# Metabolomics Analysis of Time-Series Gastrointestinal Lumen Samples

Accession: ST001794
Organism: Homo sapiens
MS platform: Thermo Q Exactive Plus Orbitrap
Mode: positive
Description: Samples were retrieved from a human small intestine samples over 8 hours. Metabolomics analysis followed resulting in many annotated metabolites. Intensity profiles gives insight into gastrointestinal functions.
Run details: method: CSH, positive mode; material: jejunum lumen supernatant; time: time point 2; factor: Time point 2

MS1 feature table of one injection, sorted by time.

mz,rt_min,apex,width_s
196.160,3.25,1.6e5,5
214.958,3.25,1.2e5,3
310.312,3.26,3.0e5,3
196.179,3.27,1.4e5,10
415.213,3.28,1.1e5,1
178.134,3.28,7.8e4,3
215.106,3.28,1.0e5,4
390.281,3.29,1.5e5,3
341.318,3.29,1.2e5,3
239.226,3.29,9.9e4,2
357.338,3.30,2.7e5,2
198.197,3.30,1.3e5,4
401.375,3.30,1.2e5,2
432.240,3.30,9.7e4,2
304.895,3.30,9.3e4,3
456.858,3.30,8.8e4,5
478.846,3.30,7.5e4,3
130.162,3.31,8.6e4,15
460.271,3.31,8.5e4,3
458.422,3.31,8.0e4,5
301.148,3.31,8.3e4,4
228.233,3.31,8.3e4,5
434.018,3.31,8.1e4,11
534.373,3.32,9.9e4,2
417.378,3.32,7.8e4,4
243.942,3.32,7.5e4,5
290.270,3.32,7.4e4,4
196.157,3.32,7.3e4,10
381.299,3.33,4.2e5,3
210.059,3.33,9.5e4,5
383.365,3.33,8.3e4,7
436.329,3.34,2.6e5,2
199.183,3.34,8.3e4,39
198.177,3.34,2.6e5,15
214.063,3.34,1.3e5,9
284.296,3.34,8.4e4,4
218.152,3.35,8.8e4,4
214.145,3.36,4.1e5,2
256.228,3.36,1.3e5,2
218.085,3.36,8.7e4,5
